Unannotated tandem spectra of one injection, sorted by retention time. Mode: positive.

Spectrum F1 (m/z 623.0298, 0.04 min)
415.9790 24
477.9880 39
540.0025 78
540.9980 30
623.0304 100

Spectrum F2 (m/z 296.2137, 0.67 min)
85.0902 7
95.0894 9
98.1005 10
109.1033 9
111.0824 17
113.0622 7
116.0738 29
116.1084 16
120.0835 100
121.0870 21
129.1017 8
130.0911 8
136.0761 12
138.1283 8
141.1274 25
149.0612 14
158.1194 64
159.1244 10
166.0875 28
167.0896 10
179.1450 16
198.1929 11
207.1357 10
211.1054 8
225.1472 12
231.1107 14
238.1756 12
252.1224 8
256.1851 10
278.1502 8
282.2045 8
296.2170 45

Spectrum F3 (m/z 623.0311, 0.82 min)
373.9672 21
475.9897 24
477.9908 26
540.0054 100
623.0278 82

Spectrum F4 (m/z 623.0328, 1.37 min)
136.0760 7
167.9986 8
213.0419 9
222.1242 21
227.1019 13
227.9902 9
233.0019 8
264.0159 12
271.1761 9
289.9449 10
291.9345 10
312.9470 7
331.9496 12
354.9809 11
368.9049 8
386.9106 9
393.9803 18
414.8647 12
415.9691 13
416.7963 11
416.9525 12
432.8788 10
448.7903 11
455.9920 12
457.9825 8
475.9853 11
477.9965 27
478.0604 7
490.7849 11
492.8546 7
495.9772 9
540.0034 100
541.0127 14
558.0185 36
559.0306 8
623.0365 78

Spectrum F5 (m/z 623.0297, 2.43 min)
125.9960 10
144.0627 10
144.0899 11
263.0588 12
279.1710 13
287.9510 11
294.8440 11
296.8793 17
323.1409 12
329.9776 9
331.9750 13
333.9544 13
342.0807 11
374.9780 10
387.1823 10
393.9676 21
395.9525 11
405.1392 11
413.9880 26
414.0409 14
415.9793 16
419.2137 11
453.1358 12
455.9882 21
475.9936 16
477.9786 23
486.4538 10
496.0269 12
508.8597 12
536.8912 11
540.0042 100
542.9955 10
558.0061 13
559.0168 12
593.8613 10
623.0212 65

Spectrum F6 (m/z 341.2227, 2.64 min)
84.0499 9
84.0841 39
93.0498 10
93.0827 11
96.0834 10
110.0727 100
112.0806 9
120.0681 12
124.1010 10
136.0774 11
155.0975 11
160.1016 9
175.1458 19
177.1500 9
183.1191 12
185.0985 9
185.1260 18
191.1194 14
195.0780 9
200.1437 10
209.1091 10
214.1421 11
224.1411 9
228.2075 18
236.1763 11
254.1760 9
274.2096 12
280.1632 54
281.1657 13
284.1875 13
297.1963 21
309.1530 10
315.2008 15
318.6595 10
320.2290 9
341.2229 16

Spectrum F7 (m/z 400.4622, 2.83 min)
84.0473 21
98.0750 13
102.0601 15
110.0761 18
120.0843 30
129.1029 100
130.0885 18
136.0797 18
140.0717 20
141.0677 14
143.1204 15
150.0567 16
151.0592 16
155.0823 32
159.0760 20
169.0959 23
173.0937 34
183.1143 55
183.1510 89
185.0943 19
189.0917 15
197.1316 19
203.1019 60
211.1480 18
215.1398 14
226.1533 16
228.1351 23
231.0977 20
231.1721 13
258.1065 17
278.1469 15
285.1506 15
308.0935 14
337.1898 17
343.1615 13
355.6950 16

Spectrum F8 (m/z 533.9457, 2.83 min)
129.1025 19
136.0782 14
137.0777 14
140.0715 18
155.0826 26
168.0691 15
169.0948 14
183.1507 30
185.0943 17
186.0770 14
195.0936 13
201.1230 16
203.1033 99
211.1465 19
216.1005 18
216.1451 16
229.1207 14
229.1543 18
231.0966 100
232.0973 20
233.1001 19
265.1105 18
266.1152 18
273.1525 14
301.1191 19
325.1874 23
369.1791 16
396.2187 18
400.1758 14
487.2683 26
507.2942 14
512.2750 13
516.8295 14
531.1978 14
531.3514 18
532.2808 15

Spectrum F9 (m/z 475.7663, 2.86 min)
110.0723 19
116.0725 12
129.1044 18
141.1030 13
143.0816 13
159.0741 21
169.0994 13
181.0624 10
197.1253 10
201.1242 24
215.1375 27
216.1089 10
225.1176 10
229.1206 17
229.1508 16
231.0959 11
239.1283 10
240.1344 12
242.1456 12
243.1358 37
245.0833 12
246.0924 13
298.1380 18
311.1710 12
329.1823 11
332.1981 15
356.2026 27
356.7075 21
370.1981 11
375.1881 11
404.7273 100
405.2359 59
405.7415 13
419.7218 12
438.8245 10
473.7348 14

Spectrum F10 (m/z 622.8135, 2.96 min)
86.1008 16
130.0497 15
187.1484 16
203.1035 100
203.1310 19
204.1020 21
229.1475 15
244.0927 17
249.1136 12
256.1335 26
258.1467 13
286.1400 12
329.1744 13
336.1142 17
343.1570 15
377.1272 12
379.1576 22
385.2572 15
387.2057 12
406.1003 15
435.1786 22
440.1492 13
440.2343 13
451.2112 13
456.2047 13
464.7168 31
464.7467 15
468.2132 13
472.1942 18
507.2634 27
507.7689 19
569.6483 13
577.2245 13
618.6428 14
620.3141 16
621.2836 17

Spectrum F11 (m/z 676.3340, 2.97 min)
106.0508 35
187.0705 30
203.1013 40
217.0818 32
226.1176 27
229.1546 29
230.1102 39
231.0952 65
243.1319 26
244.1247 37
396.2287 29
416.7069 39
437.2173 31
447.2020 26
450.7219 36
456.2067 31
464.7199 76
465.2218 60
465.7204 29
498.7591 24
499.2562 29
507.2627 100
507.3089 24
507.7680 80
514.2602 45
521.2618 61
601.2844 31
612.2435 24
619.3024 36
650.7859 24
656.3602 29
658.2590 25
673.3384 56
674.3214 70
674.3810 32
676.3429 49

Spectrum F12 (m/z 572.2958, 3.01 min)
129.1011 15
173.1405 11
181.0680 11
185.1677 11
187.1084 16
201.1295 21
211.1538 17
227.1004 12
229.1152 14
229.1560 100
230.0940 11
231.1052 10
242.1220 10
252.0946 10
258.1440 15
267.1564 10
298.1382 11
344.1869 12
359.2117 15
383.2424 11
390.1883 11
414.1963 13
425.2035 19
457.2262 10
464.7666 11
470.2485 11
476.7612 10
481.2812 12
482.2325 10
507.2599 12
521.2608 13
542.7828 10
543.2746 22
554.7554 10
570.3110 10
572.2937 18

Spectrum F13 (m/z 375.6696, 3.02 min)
83.0574 10
86.1022 24
88.0458 12
98.0250 11
104.0559 9
110.0739 19
112.0867 14
116.0741 17
120.0847 20
126.0613 12
129.1047 100
130.0734 9
130.1054 10
132.1058 26
136.0806 11
143.1207 20
155.0838 10
158.1218 12
159.0911 10
159.1121 12
165.0564 13
181.0645 9
185.0563 51
192.1150 10
197.1312 15
201.1246 47
203.0710 17
222.1256 12
233.0996 11
240.1353 37
256.1358 10
258.1464 13
260.1975 19
269.1234 11
312.8427 12
343.1344 12

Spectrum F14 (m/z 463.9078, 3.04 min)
85.0891 10
110.0742 26
120.0836 32
129.1055 21
143.1173 9
145.0574 9
155.0849 9
159.0885 12
165.0535 10
173.1306 10
182.0893 12
185.0591 12
197.1243 8
201.0870 12
201.1237 13
213.1189 9
215.1391 100
216.1000 20
221.1044 19
224.1220 10
228.1318 9
228.1814 9
229.1154 10
231.1118 9
235.1204 11
244.0939 15
244.1327 14
267.1112 13
298.1444 12
316.1734 12
334.1873 10
354.1718 11
356.1461 12
371.2122 10
454.2431 30
455.2411 10

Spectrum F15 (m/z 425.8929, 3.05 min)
84.0858 42
86.0993 23
110.0707 25
112.0856 15
113.0752 32
120.0840 26
129.1053 64
133.0643 19
136.0781 28
157.1103 19
167.0843 17
185.1656 18
187.1134 15
193.0964 15
197.1299 39
199.1035 23
201.1213 33
215.1379 100
217.0893 19
221.1019 19
235.1175 17
238.1539 15
249.0960 16
270.1911 18
279.1676 15
294.1857 20
316.1731 23
352.1606 15
356.1452 23
371.2348 16
378.1397 41
378.1719 19
381.2207 92
382.2154 16
396.1499 19
399.2298 30

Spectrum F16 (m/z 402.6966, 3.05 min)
84.0481 21
102.0571 20
110.0732 48
116.0790 18
120.0833 100
129.1053 51
132.1008 15
143.1198 75
156.0807 18
166.0881 13
171.1130 28
173.0913 15
183.1115 16
187.1417 20
199.1480 13
199.1819 17
201.1250 34
203.1004 18
205.1173 13
212.1475 12
229.1184 12
233.1502 21
239.1174 13
240.1382 16
244.1243 21
244.1680 18
249.1256 22
250.1530 15
263.1400 18
267.1035 22
267.1249 20
290.1618 22
307.1208 17
308.1711 19
314.1287 15
361.7249 14

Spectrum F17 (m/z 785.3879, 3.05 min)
241.0887 8
348.0681 13
372.1648 8
405.7845 7
417.2529 8
423.2055 8
424.2199 7
439.2000 7
441.1774 8
449.7177 8
459.2384 9
484.2093 7
540.3013 11
542.1822 12
556.2083 9
566.2668 8
623.5363 8
652.2782 8
668.8140 8
669.2782 28
670.2767 21
709.8231 10
744.7018 7
750.3736 11
763.9235 7
766.3393 8
779.7148 8
781.3540 8
781.4185 9
782.3469 16
783.3295 14
783.3813 11
783.4386 8
783.4993 9
783.8484 9
785.3947 100

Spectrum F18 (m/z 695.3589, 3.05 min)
146.0615 5
155.0811 8
173.0933 10
188.1152 9
204.0855 6
213.1277 5
215.1430 17
244.1010 8
245.1897 7
247.1424 5
252.1355 7
254.1049 6
280.1195 6
300.1395 7
316.1548 6
384.1789 6
437.1786 6
465.1834 6
481.2060 26
482.2160 8
484.2127 6
495.2552 6
497.2232 6
515.2213 13
521.2075 5
549.3157 8
584.3679 6
637.7169 5
646.3173 7
673.8674 6
675.7698 7
692.3121 9
692.3665 15
693.3482 9
693.3847 16
695.3586 100

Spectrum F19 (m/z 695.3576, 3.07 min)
127.1015 5
183.1516 5
205.0609 5
215.1389 19
252.1404 5
351.2159 5
352.1895 8
383.2354 5
393.6826 5
407.1948 6
434.2014 5
437.1942 16
451.2197 5
457.2149 5
461.1815 5
471.2308 5
481.2085 13
482.2175 6
503.1949 5
515.2232 6
515.2524 7
515.3016 5
516.2470 5
543.2788 4
567.2773 9
568.7306 5
571.8162 6
582.2747 6
628.8318 6
675.3158 5
681.0204 5
692.3407 17
692.3943 10
693.3167 8
693.3599 8
695.3625 100

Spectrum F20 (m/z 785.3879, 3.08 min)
217.0873 7
226.1180 7
229.1566 9
348.0727 13
369.1807 16
467.2467 7
471.2442 11
483.2265 13
493.7446 7
518.6040 7
543.6849 7
547.7773 8
593.2260 7
624.3566 9
628.2484 7
641.2767 10
655.3958 11
656.3624 12
661.9086 7
664.2691 8
669.2773 20
670.2873 9
670.3708 7
688.3814 8
693.3399 8
701.9020 7
750.2921 7
750.3578 8
750.7030 9
751.0781 7
781.3455 11
782.3340 10
782.4639 8
783.3450 19
783.4337 15
785.3862 100

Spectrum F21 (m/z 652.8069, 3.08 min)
126.0564 4
129.1044 13
183.0779 4
199.1151 4
217.1090 4
226.1208 7
227.0691 4
244.1317 11
258.1434 6
276.1535 5
327.1233 4
327.2060 4
344.1978 5
358.1481 4
378.2072 6
389.2337 7
410.1920 5
435.2072 4
455.2013 6
471.2131 5
472.2642 7
505.1255 4
509.2226 4
525.2903 4
572.9705 4
632.3281 4
636.7070 5
643.3669 4
644.3019 4
645.0162 5
645.2878 6
647.0166 5
649.3828 5
650.3842 6
651.2671 7
652.8036 100

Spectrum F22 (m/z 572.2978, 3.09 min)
102.0611 14
129.1046 65
136.0762 14
147.1190 13
159.0917 12
185.0950 27
187.1445 21
201.1256 29
203.1036 40
213.0885 31
215.1387 13
229.1559 100
231.1003 53
245.0775 21
279.1479 13
313.1892 29
332.1451 18
344.1463 15
345.1825 18
369.2111 12
416.1954 20
416.6953 21
425.2196 14
442.2274 58
447.2014 13
455.7093 14
456.2069 32
456.7601 13
464.7240 42
490.2888 17
491.2734 12
507.2620 52
507.7661 24
521.2654 19
543.2736 38
569.3022 19

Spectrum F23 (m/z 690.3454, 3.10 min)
84.0588 10
141.1019 12
157.0991 12
157.1240 10
159.0914 10
167.0847 14
169.0968 13
185.0949 31
185.1285 35
201.0831 11
201.1262 17
213.1230 10
215.1373 22
216.1018 14
217.0781 10
251.1061 22
256.1283 13
268.1304 23
269.1256 15
286.1475 11
338.1359 12
344.1388 11
425.1434 10
431.2139 13
435.1883 100
435.2522 12
436.1875 30
472.2035 12
506.2226 25
507.2296 10
513.2664 10
575.3185 10
639.3448 10
688.3270 10
688.4046 10
690.3430 32

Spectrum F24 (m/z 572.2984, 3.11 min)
129.1048 58
171.1134 13
183.1494 16
185.0908 14
187.1092 31
187.1407 12
197.1327 13
201.1227 17
203.1045 45
213.0869 13
215.1382 14
229.1543 100
230.1086 13
231.0984 51
243.1420 14
245.0775 30
258.1449 12
274.1407 14
298.1392 13
300.1886 17
313.1845 24
337.6876 20
416.1898 48
416.7005 21
442.2278 40
443.2357 16
447.6932 11
456.2042 14
464.7199 40
465.2288 18
490.2853 12
507.2632 19
521.2605 14
525.2696 13
543.2790 34
566.2825 12

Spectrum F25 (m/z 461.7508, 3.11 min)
110.0757 83
129.1049 22
136.0768 31
150.0604 21
165.0551 26
182.0824 24
199.1069 18
201.1257 90
215.1395 100
216.0987 37
216.1392 18
221.1110 25
229.1162 29
231.0984 31
233.1490 19
243.1285 20
244.0945 27
249.0961 20
263.1421 24
267.1121 29
270.1890 26
314.6758 32
330.1642 18
334.1873 18
352.1955 25
354.1675 38
356.1471 31
357.2184 39
378.1461 23
396.1503 21
404.2359 21
424.1424 22
453.2546 18
454.2392 31
459.3114 38
461.7534 88

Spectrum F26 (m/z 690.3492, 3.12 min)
86.1017 8
129.1044 7
141.1071 10
157.1387 11
173.1305 8
185.0942 12
185.1309 30
201.1215 8
215.1396 9
226.1195 10
228.1342 7
229.1187 8
238.1521 7
240.1370 8
243.1435 11
251.1061 15
256.1296 14
256.1717 8
259.1064 8
262.1147 7
268.1283 15
286.1360 12
302.1143 7
313.1180 8
338.1430 9
357.1758 9
371.1142 8
406.7377 7
431.2152 7
435.1883 100
436.1895 15
506.2213 17
527.2504 7
637.7529 7
688.3678 17
690.3472 23

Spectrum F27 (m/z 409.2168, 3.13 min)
84.0479 11
84.0849 26
86.0998 25
102.0583 14
110.0751 12
120.0848 22
129.0690 17
129.1046 100
132.1030 32
136.0787 35
139.0870 12
141.1017 10
155.0828 11
165.0575 8
166.0871 12
167.0812 13
183.1125 15
183.1512 8
186.1241 55
195.0754 11
195.1121 9
197.1283 13
201.1255 42
206.0845 8
213.0901 8
215.1367 17
217.1425 8
223.1122 8
235.1177 9
241.0783 19
251.1003 13
297.1543 12
298.1508 9
315.1638 22
340.2053 9
383.1946 8

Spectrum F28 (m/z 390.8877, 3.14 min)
84.0847 19
101.0710 12
102.0578 24
110.0747 11
116.1010 11
120.0690 29
124.0884 29
127.0893 40
129.1039 100
130.1054 14
136.0758 17
143.1177 24
155.0807 26
166.0628 12
166.0866 13
167.0843 16
183.1566 11
187.1406 13
195.0786 15
199.1071 12
201.1310 26
209.1061 18
219.1312 11
225.1274 13
226.1158 14
229.1508 26
231.0991 13
232.1389 11
235.1466 11
237.0931 15
246.1332 14
247.1431 14
263.1154 11
281.1217 25
299.1884 11
378.2135 12

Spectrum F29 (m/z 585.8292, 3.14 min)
120.0874 19
129.1046 100
132.1050 17
136.0757 24
187.1078 28
201.1127 19
203.1021 16
215.1405 18
219.1346 19
226.1540 28
229.1227 21
235.1061 17
247.1458 18
274.1523 20
292.1671 28
354.1708 17
381.1506 14
420.2234 15
440.2542 21
448.2397 14
458.1945 14
462.7710 15
470.2846 14
476.7666 19
477.2583 26
526.2973 26
526.8008 19
527.8006 16
577.3130 16
578.6500 17
582.3243 14
583.2509 32
583.3446 21
583.9515 16
584.2712 19
585.8289 76

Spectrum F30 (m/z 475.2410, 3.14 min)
86.1006 23
110.0749 14
120.0839 23
129.1049 51
132.1026 23
170.0617 31
181.0581 15
182.0830 20
186.1256 21
187.1066 21
197.1313 17
199.0715 14
200.1421 23
201.1227 100
215.1388 20
217.0767 20
227.0643 26
229.1280 18
229.1575 15
230.1166 15
230.1611 15
231.1742 23
234.1481 17
242.1157 16
243.1327 29
245.0772 55
245.1845 20
246.1419 14
247.1300 16
315.1681 20
318.1425 16
329.1582 14
340.1505 15
344.1834 14
362.1892 21
472.3245 26

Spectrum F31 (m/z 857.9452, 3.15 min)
217.1164 10
242.1097 11
263.1387 14
313.1791 10
351.7144 13
362.1930 11
419.2590 9
431.1978 10
445.1829 12
446.0519 10
448.2151 10
499.3164 9
502.2752 13
529.2371 10
535.2661 14
547.2773 12
576.1934 10
582.3183 10
610.3300 11
610.8238 12
612.8183 12
630.3778 10
643.3523 13
668.3496 11
671.3121 10
675.3724 14
738.8923 12
740.8865 10
746.7546 11
758.7892 11
761.3684 11
768.8380 10
802.9074 13
855.3699 11
855.4359 15
857.9479 100

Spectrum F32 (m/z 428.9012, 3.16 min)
84.0845 10
86.0996 18
88.0424 11
102.0570 13
110.0737 29
120.0854 17
124.0890 30
129.1046 100
133.0626 48
136.0781 31
157.1341 20
159.0902 15
173.1305 40
183.1140 12
183.1466 17
185.1290 13
187.1462 21
188.0751 11
197.1286 10
198.1293 10
201.1252 31
203.1242 15
207.1119 10
209.1062 32
215.1402 36
229.1161 11
229.1544 67
243.1342 12
247.1436 29
248.1467 14
274.1545 10
281.1207 14
292.1670 16
298.1460 12
377.7166 10
420.2205 22

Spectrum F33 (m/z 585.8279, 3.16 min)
129.1050 38
201.0863 9
201.1190 11
213.0998 8
215.1408 21
243.1709 8
247.1414 15
260.1562 7
274.1543 8
277.1242 7
287.1209 7
289.1913 7
292.1648 25
301.1538 8
302.0959 7
329.1442 10
331.1869 7
339.1740 7
341.2009 7
344.1400 7
354.1740 7
357.2038 7
371.2285 7
438.2691 8
440.2523 13
450.2211 6
457.2533 7
462.7704 15
476.7641 14
477.2711 10
494.2345 7
512.2988 7
526.2922 13
527.2996 7
583.2653 9
585.8249 100

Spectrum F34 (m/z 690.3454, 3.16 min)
129.1056 20
136.0786 23
141.1038 18
169.0993 17
185.0942 26
185.1290 30
190.0531 13
195.0822 14
201.1219 11
205.0981 19
213.0864 11
215.1394 16
217.0817 17
227.0697 12
229.1134 15
230.1117 12
233.0998 14
244.0908 14
251.1065 20
258.1412 14
262.1230 13
268.1269 15
302.1206 15
320.1292 13
326.1678 20
341.1842 12
357.1725 17
381.2159 12
417.1881 27
435.1875 100
436.1937 28
506.2261 11
506.2762 13
512.2808 11
672.3472 13
690.3431 38

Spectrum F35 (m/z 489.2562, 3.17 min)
84.0496 15
84.0798 12
86.1026 31
129.1021 36
130.0518 22
130.0860 16
132.1024 22
140.1100 11
147.0777 14
155.1195 20
156.1069 16
159.0791 12
159.0930 14
166.0828 16
181.0607 14
183.0793 12
183.1105 28
185.0561 11
188.0677 14
197.1300 24
199.0700 17
201.1224 100
213.0880 15
215.1397 16
223.0704 12
226.1190 12
227.0982 23
228.1008 12
231.1067 19
243.1366 26
245.0780 13
254.1511 12
263.1396 19
267.1365 11
279.1357 15
308.1416 12

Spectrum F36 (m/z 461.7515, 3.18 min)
86.0986 13
102.0588 11
120.0821 7
129.1049 7
136.0772 45
150.0610 11
157.1328 6
165.0572 23
182.0821 34
201.1239 62
215.1392 11
216.1004 6
229.1178 15
233.1455 6
257.1612 10
285.2043 6
295.1612 7
299.7059 11
300.2029 8
306.1642 6
313.7056 6
314.6719 22
315.1767 17
330.1623 8
357.2157 33
357.7187 7
371.2194 8
380.2250 6
381.2285 8
385.2176 9
400.2272 10
404.2386 19
404.7331 6
438.7510 9
441.3314 6
461.7499 100

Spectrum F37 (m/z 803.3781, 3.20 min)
185.0899 15
242.1135 13
245.0740 15
298.1762 28
311.1346 38
329.1469 15
337.1891 24
355.1978 24
371.1175 24
389.1306 17
395.1845 16
396.2230 15
397.2232 16
414.2402 14
415.2541 100
416.2558 26
424.2205 23
442.2238 19
468.1616 16
472.2788 55
521.2471 14
555.2017 53
556.2073 18
559.3065 19
560.3047 17
573.2171 29
574.2131 15
640.2918 24
650.2804 28
658.3112 20
668.2838 85
669.2933 25
686.2979 52
687.3044 14
785.3676 20
803.3828 49

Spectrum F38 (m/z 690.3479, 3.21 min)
129.1016 5
130.1076 6
155.0820 7
157.0978 7
157.1353 7
167.0818 7
169.1015 13
185.0926 30
185.1311 16
189.0871 7
190.0499 5
215.1399 7
233.0991 9
251.1070 28
256.1662 10
268.1279 22
269.1283 10
286.1429 14
294.1403 8
304.1494 9
310.1746 8
321.1587 9
338.1384 9
339.1570 6
342.1279 8
357.1785 8
399.1700 11
413.1667 7
417.1844 17
435.1884 100
436.1927 30
437.1818 13
506.2254 40
507.2341 12
523.2885 9
690.3464 13

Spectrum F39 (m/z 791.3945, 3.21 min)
165.1103 5
169.1040 6
173.0917 13
184.1148 6
199.1110 5
216.0961 6
229.1511 5
233.0889 5
244.0822 5
251.1026 9
269.1281 5
286.1329 13
286.1771 14
287.1838 5
302.1168 5
328.1546 5
357.2128 24
381.2097 5
386.2073 6
399.1680 8
435.1901 100
436.1874 16
437.1747 4
506.2255 16
507.2357 5
556.2435 5
561.2294 5
618.3168 5
642.3386 9
645.3323 5
658.8685 5
704.0580 5
725.2999 4
788.3988 5
789.4122 5
791.4025 34

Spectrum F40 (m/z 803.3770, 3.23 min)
185.0938 22
201.1212 18
224.1031 16
242.1157 17
245.0759 15
270.1808 17
280.1666 20
311.1351 21
327.2012 17
329.1403 22
337.1886 23
355.1997 28
371.1212 35
414.2322 14
415.2549 82
416.2551 22
424.2176 56
442.2328 23
472.2693 38
486.1843 16
508.2361 14
537.1933 13
553.2165 19
555.2101 42
559.3045 37
573.2163 29
640.2961 23
650.2786 28
651.2754 19
658.3013 25
668.2901 100
669.2932 44
686.2991 79
687.2979 36
785.3665 19
803.3814 76

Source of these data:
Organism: Homo sapiens
Acquired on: maXis
Extract: ethyl acetate and methanol
Method: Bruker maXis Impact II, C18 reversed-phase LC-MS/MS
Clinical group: cystic fibrosis
Material: sputum
Title: Longitudinal CF Sputum Samples
